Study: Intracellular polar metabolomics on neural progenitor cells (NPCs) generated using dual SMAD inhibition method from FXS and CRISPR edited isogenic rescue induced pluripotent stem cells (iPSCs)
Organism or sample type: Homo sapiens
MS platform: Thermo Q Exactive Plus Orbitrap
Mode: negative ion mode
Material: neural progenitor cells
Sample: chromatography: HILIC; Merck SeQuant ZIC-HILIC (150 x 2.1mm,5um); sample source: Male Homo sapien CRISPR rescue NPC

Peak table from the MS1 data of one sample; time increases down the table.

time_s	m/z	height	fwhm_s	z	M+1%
525	132.041	1.5e5	7	-	-
525	250.072	1.0e5	15	-	-
525	123.901	9.8e4	10	-	-
527	122.035	6.7e5	7	-	-
527	152.011	5.8e5	13	-	-
527	175.062	4.0e5	7	-	-
527	150.066	3.9e5	6	-	-
527	124.050	3.4e5	6	-	-
527	135.030	3.1e5	38	-	-
527	107.024	2.9e5	6	-	-
527	160.051	2.6e5	6	-	-
527	119.024	2.3e5	4	-	-
527	144.056	2.2e5	7	-	-
527	201.077	1.8e5	6	-	-
527	119.060	1.6e5	6	-	-
527	188.057	1.5e5	6	-	-
527	200.093	1.4e5	7	-	-
527	123.019	1.4e5	10	-	-
527	132.019	1.3e5	8	-	-
527	169.050	1.1e5	10	-	-
527	158.071	9.6e4	6	-	-
527	156.056	9.0e4	7	-	-
527	213.078	8.8e4	6	-	-
528	168.042	8.9e5	11	-	-
528	104.034	8.4e5	11	-	-
528	95.960	7.8e5	14	-	-
528	162.066	2.9e5	6	-	-
528	108.019	2.9e5	7	-	-
528	132.023	2.9e5	7	-	-
528	228.064	2.8e5	10	-	-
528	146.071	2.4e5	6	-	-
528	116.024	1.9e5	6	-	-
528	211.073	1.2e5	6	-	-
528	174.066	1.1e5	6	-	-
528	205.050	1.0e5	8	-	-
528	203.056	9.5e4	7	-	-
529	160.060	5.9e5	18	-	-
529	134.034	4.8e5	11	-	-
529	280.036	3.6e5	8	1	4
529	132.036	2.1e5	10	-	-
529	136.948	1.7e5	11	-	-
529	137.071	1.2e5	46	-	-
529	185.111	8.6e4	23	-	-
531	80.964	5.7e5	7	-	-
531	74.992	3.5e5	11	-	-
531	284.268	2.7e5	190	1	13
531	245.062	2.2e5	11	-	-
531	290.034	1.6e5	11	1	10
531	154.011	1.5e5	13	-	-
531	301.066	1.2e5	13	-	-
532	71.012	6.2e5	31	-	-
532	300.049	2.8e5	12	-	-
532	134.051	2.4e5	11	-	-
532	194.012	2.3e5	11	-	-
532	133.026	2.2e5	11	-	-
532	287.050	1.8e5	8	1	9
532	153.055	1.2e5	54	-	-
532	121.032	1.0e5	40	-	-
532	164.071	9.8e4	7	-	-
532	113.043	9.4e4	10	-	-
534	173.008	3.3e5	11	-	-
534	134.042	1.9e5	6	-	-
534	205.159	1.5e5	80	-	-
534	167.034	1.3e5	53	-	-
534	172.009	8.6e4	9	-	-
534	144.029	8.5e4	9	-	-
535	171.006	3.4e5	13	-	-
535	334.126	2.8e5	11	1	15
535	192.066	8.6e4	16	-	-
536	161.008	3.6e5	11	-	-
536	134.051	2.7e5	13	-	-
536	140.071	1.4e5	33	-	-
536	217.083	1.2e5	11	-	-
536	205.960	9.7e4	11	-	-
536	81.033	8.8e4	18	-	-
538	96.976	6.9e5	19	-	-
538	80.964	5.9e5	24	-	-
538	192.087	5.2e5	11	-	-
538	74.992	4.1e5	30	-	-
538	293.176	2.2e5	34	-	-
538	153.066	1.1e5	17	-	-
538	236.077	1.0e5	9	-	-
538	208.061	9.7e4	26	-	-
538	170.081	8.3e4	6	-	-
538	383.973	1.1e5	10	1	15
539	173.957	5.5e5	24	-	-
539	174.954	4.4e5	10	-	-
539	210.931	2.9e5	21	-	-
539	155.946	2.4e5	24	-	-
539	233.924	2.1e5	7	-	-
539	454.572	1.5e5	10	2	36
539	286.912	1.4e5	9	-	-
539	94.983	1.1e5	7	-	-
539	234.921	1.1e5	7	-	-
540	304.061	1.5e5	9	1	12
540	238.128	8.4e4	27	-	-
541	91.029	7.1e5	10	-	-
541	208.934	6.4e5	20	-	-
541	308.099	2.8e5	7	1	11
541	310.902	2.3e5	9	-	-
541	116.927	1.9e5	26	-	-
541	247.093	1.6e5	7	-	-
541	154.061	9.0e4	29	-	-
541	292.892	3.7e5	7	-	-
541	363.984	1.5e5	9	-	-
542	134.035	6.6e5	21	-	-
542	190.017	6.1e5	14	-	-
542	259.023	4.0e5	10	-	-
542	144.056	3.0e5	21	-	-
542	160.051	2.9e5	20	-	-
542	213.089	2.4e5	23	-	-
542	164.046	2.2e5	9	-	-
542	133.040	2.1e5	21	-	-
542	120.019	1.7e5	9	-	-
542	191.057	1.4e5	13	-	-
542	135.011	1.3e5	19	-	-
542	178.061	1.2e5	13	-	-
542	199.073	1.2e5	7	-	-
542	139.003	1.1e5	7	-	-
542	158.035	9.5e4	11	-	-
542	429.058	6.8e5	10	1	16
542	273.038	4.6e5	9	1	16
542	243.099	2.7e5	10	1	6
542	487.101	1.9e5	11	1	27
542	312.172	1.2e5	17	-	-
544	148.051	8.7e5	23	-	-
544	92.024	8.4e5	23	-	-
544	122.035	8.3e5	13	-	-
544	118.040	7.8e5	23	-	-
544	157.051	7.6e5	14	-	-
544	171.067	6.9e5	20	-	-
544	120.056	6.5e5	21	-	-
544	136.050	6.4e5	24	-	-
544	130.040	6.2e5	20	-	-
544	105.045	5.2e5	23	-	-
544	186.078	5.1e5	20	-	-
544	175.062	4.8e5	21	-	-
544	159.067	4.8e5	21	-	-
544	150.066	4.8e5	23	-	-
544	82.040	4.4e5	14	-	-
544	124.050	4.1e5	23	-	-
544	110.035	4.0e5	24	-	-
544	103.039	4.0e5	19	-	-
544	172.062	3.6e5	20	-	-
544	162.066	3.5e5	20	-	-
544	95.024	3.3e5	24	-	-
544	135.030	3.2e5	4	-	-
544	187.062	3.1e5	21	-	-
544	194.905	3.0e5	29	-	-
544	189.077	2.9e5	21	-	-
544	157.013	2.8e5	14	-	-
544	177.077	2.8e5	16	-	-
544	260.023	2.7e5	7	-	-
544	210.028	2.6e5	11	-	-
544	146.035	2.5e5	17	-	-
544	146.071	2.5e5	10	-	-
544	173.082	2.3e5	23	-	-
544	94.003	2.3e5	7	-	-
544	139.006	2.2e5	21	-	-
544	134.071	2.2e5	11	-	-
544	158.046	2.1e5	13	-	-
544	135.055	2.1e5	19	-	-
544	210.078	2.1e5	26	-	-
544	138.066	2.0e5	14	-	-
544	150.030	1.6e5	24	-	-
544	188.057	1.6e5	24	-	-
544	108.055	1.6e5	13	-	-
544	200.057	1.6e5	27	-	-
544	199.061	1.6e5	26	-	-
544	166.061	1.6e5	7	-	-
544	119.060	1.5e5	13	-	-
544	212.093	1.5e5	21	-	-
544	174.066	1.5e5	13	-	-
544	200.093	1.5e5	19	-	-
544	135.970	1.4e5	39	-	-
544	123.019	1.4e5	24	-	-
544	162.077	1.4e5	23	-	-
544	141.066	1.4e5	54	-	-
544	158.071	1.3e5	26	-	-
544	152.045	1.2e5	23	-	-
544	164.082	1.2e5	10	-	-
544	337.000	1.1e5	7	-	-
544	89.013	1.1e5	13	-	-
544	88.011	1.1e5	13	-	-
544	169.050	1.1e5	30	-	-
544	203.093	1.1e5	7	-	-
544	135.066	1.1e5	11	-	-
544	138.030	1.0e5	7	-	-
544	191.093	1.0e5	7	-	-
544	81.033	9.2e4	19	-	-
544	441.961	8.7e4	9	-	-
544	178.072	8.3e4	9	-	-
544	251.004	3.4e5	9	-	-
544	323.029	3.3e5	9	1	10
544	237.091	2.0e5	30	1	8
544	313.044	1.4e5	8	-	-
544	250.007	9.7e4	9	-	-
544	606.035	8.4e4	7	-	-
545	134.041	2.7e5	6	-	-
545	328.981	2.1e5	9	1	21
545	609.083	1.9e5	11	1	21
545	617.560	1.3e5	10	2	64
545	152.071	1.0e5	43	-	-
545	248.080	9.1e4	26	-	-
545	401.006	8.2e4	9	-	-
545	311.169	6.4e5	16	-	-
545	339.200	2.4e5	17	-	-
546	142.050	8.0e5	54	-	-
546	112.050	7.2e5	16	-	-
546	325.184	5.9e5	16	1	22
546	135.944	5.4e5	14	-	-
546	134.051	2.3e5	11	-	-
546	122.975	1.7e5	23	-	-
546	122.060	1.2e5	50	-	-
546	156.056	1.2e5	7	-	-
546	177.040	1.1e5	41	-	-
546	192.066	9.8e4	9	-	-
547	684.052	3.0e5	7	1	24
547	297.153	2.6e5	17	1	23
547	280.104	1.7e5	11	-	-
547	239.105	8.5e4	4	-	-
548	228.957	8.7e5	7	-	-
548	90.970	4.3e5	46	-	-
548	628.058	4.1e5	11	-	-
548	325.945	2.7e5	6	1	16
548	476.075	2.2e5	10	1	16
548	265.148	2.1e5	19	1	14
548	137.939	2.0e5	14	-	-
548	189.003	1.7e5	10	-	-
548	110.975	1.4e5	26	-	-
548	94.976	1.3e5	7	-	-
548	166.017	1.3e5	37	-	-
548	234.913	1.2e5	9	-	-
548	322.045	9.5e4	11	-	-
548	127.003	9.5e4	17	-	-
548	76.990	9.1e4	27	-	-
548	197.093	8.9e4	20	-	-
548	379.028	8.3e4	4	-	-
548	338.989	3.9e5	5	-	-
548	617.059	2.6e5	8	-	-
548	258.038	2.3e5	10	-	-
548	420.934	2.0e5	9	1	19
548	361.018	1.7e5	6	-	-
548	398.956	1.7e5	6	-	-
548	247.967	1.5e5	7	-	-
548	326.942	1.2e5	9	-	-
549	406.903	4.8e5	17	1	23
549	402.923	4.8e5	9	1	19
549	209.030	4.4e5	16	-	-
549	203.067	3.8e5	16	-	-
549	342.956	2.3e5	9	-	-
549	384.912	2.1e5	7	1	18
549	165.040	1.7e5	27	-	-
549	484.880	1.2e5	16	1	25
549	498.911	1.2e5	7	1	23
549	134.096	1.0e5	55	-	-
549	164.071	9.4e4	17	-	-
550	480.900	1.2e5	9	1	30
550	390.982	8.4e4	14	-	-
551	203.019	1.6e5	13	-	-
552	91.029	7.5e5	7	-	-
552	94.029	7.3e5	51	-	-
552	108.019	5.3e5	7	-	-
552	233.078	3.6e5	17	-	-
552	166.050	3.3e5	46	-	-
552	99.019	3.1e5	9	-	-
552	173.046	2.6e5	24	-	-
552	119.024	2.0e5	23	-	-
552	116.024	2.0e5	20	-	-
552	156.943	1.9e5	13	-	-
552	203.075	1.7e5	14	-	-
552	158.046	1.7e5	7	-	-
552	183.067	1.6e5	24	-	-
552	96.008	1.6e5	40	-	-
552	97.039	1.6e5	10	-	-
552	96.055	1.5e5	19	-	-
552	171.040	1.5e5	16	-	-
552	176.057	1.4e5	31	-	-
552	211.073	1.4e5	26	-	-
552	138.030	1.4e5	6	-	-
552	161.082	1.3e5	16	-	-
552	134.071	1.3e5	9	-	-
552	178.061	1.2e5	4	-	-
552	128.932	1.1e5	50	-	-
552	156.056	1.1e5	6	-	-
552	191.057	1.1e5	7	-	-
552	126.019	1.0e5	33	-	-
552	174.066	1.0e5	9	-	-
552	166.061	1.0e5	7	-	-
552	165.077	9.3e4	6	-	-
552	110.043	8.9e4	11	-	-
552	149.071	8.7e4	14	-	-
552	176.046	8.5e4	7	-	-
552	442.963	1.1e5	9	1	25
554	170.081	8.8e4	16	-	-
554	134.959	8.6e4	11	-	-
555	173.008	7.2e5	13	-	-
555	134.041	2.5e5	10	-	-
555	344.976	1.2e5	11	1	13
555	101.026	1.0e5	7	-	-
555	174.961	8.9e4	7	-	-
556	76.003	1.7e5	7	-	-
556	144.029	1.1e5	19	-	-
556	100.984	8.7e4	14	-	-
557	396.957	1.9e5	9	1	21
557	474.935	1.1e5	9	1	25
558	102.026	8.6e5	10	-	-
558	103.027	1.4e5	13	-	-
558	101.027	1.4e5	7	-	-
558	101.020	1.3e5	7	-	-
558	120.995	1.1e5	6	-	-
558	229.083	3.1e5	13	-	-
559	83.012	5.7e5	181	-	-
559	131.038	8.6e4	6	-	-
559	185.111	8.3e4	6	-	-
561	134.041	2.9e5	13	-	-
561	134.051	2.7e5	16	-	-
561	355.934	2.1e5	6	-	-
561	260.089	2.0e5	6	-	-
561	373.944	1.5e5	6	-	-
561	295.967	7.0e5	5	-	-
561	340.998	2.6e5	5	-	-
561	303.013	1.7e5	7	-	-
562	119.024	1.5e5	6	-	-
562	347.040	1.3e5	9	1	9
562	306.989	1.1e5	6	-	-
562	384.967	8.6e4	7	-	-
564	261.029	7.8e5	6	1	7
564	234.913	7.6e5	4	-	-
564	252.924	6.7e5	3	-	-
564	312.891	5.0e5	3	-	-
564	167.996	4.9e5	9	-	-
564	193.035	2.0e5	14	-	-
564	330.902	1.8e5	3	-	-
564	212.075	1.5e5	136	-	-
564	294.881	1.4e5	3	-	-
564	279.945	1.4e5	10	-	-
564	235.913	1.1e5	3	-	-
564	163.024	1.0e5	10	-	-
564	357.922	1.0e5	5	-	-
564	179.991	9.7e4	9	-	-
564	130.997	9.3e4	7	-	-
564	536.096	9.2e4	4	-	-
564	135.011	8.5e4	6	-	-
564	137.060	8.4e4	10	-	-
564	161.993	8.2e4	7	-	-
564	124.015	8.2e4	7	-	-
564	297.956	3.4e5	9	-	-
564	284.947	3.0e5	3	-	-
565	135.029	3.6e5	9	-	-
565	134.016	2.9e5	7	-	-
565	134.052	2.2e5	10	-	-
565	134.096	1.0e5	23	-	-
565	133.045	9.2e4	43	-	-
565	167.001	8.6e4	9	-	-
565	315.879	8.1e4	10	-	-
565	314.880	6.4e5	10	-	-
565	326.989	3.2e5	4	-	-
565	374.847	1.3e5	9	-	-
566	103.002	3.5e5	17	-	-
566	489.994	3.5e5	7	1	10
566	96.964	3.0e5	4	-	-
566	259.971	1.6e5	10	-	-
566	156.066	1.0e5	10	-	-
566	181.061	9.3e4	6	-	-
566	192.066	9.0e4	11	-	-
567	267.066	8.4e4	36	-	-
568	98.972	8.9e5	6	-	-
568	377.922	1.3e5	10	-	-
568	136.039	1.3e5	41	-	-
568	232.893	1.0e5	12	-	-
569	219.978	6.8e5	10	1	1
569	78.954	3.0e5	6	-	-
569	196.976	2.1e5	6	-	-
569	335.966	1.6e5	9	-	-
569	175.946	1.5e5	17	-	-
569	171.102	1.4e5	23	-	-
569	144.037	1.2e5	54	-	-
570	296.870	1.8e5	13	-	-
570	457.889	1.8e5	10	1	7
570	323.029	1.0e5	5	-	-
571	72.992	2.3e5	10	-	-
571	433.943	1.2e5	9	-	-
571	335.879	1.2e5	27	-	-
571	531.920	1.0e5	9	-	-
572	124.050	8.4e5	6	-	-
572	107.024	8.0e5	6	-	-
572	93.008	7.9e5	6	-	-
572	82.040	7.8e5	6	-	-
572	81.044	7.7e5	7	-	-
572	95.024	7.6e5	6	-	-
572	178.939	7.0e5	11	-	-
572	175.062	6.6e5	6	-	-
572	125.034	5.4e5	6	-	-
572	149.045	5.3e5	11	-	-
572	172.062	5.2e5	6	-	-
572	135.030	4.6e5	6	-	-
572	173.082	4.3e5	4	-	-
572	314.906	3.9e5	13	-	-
572	99.019	3.9e5	6	-	-
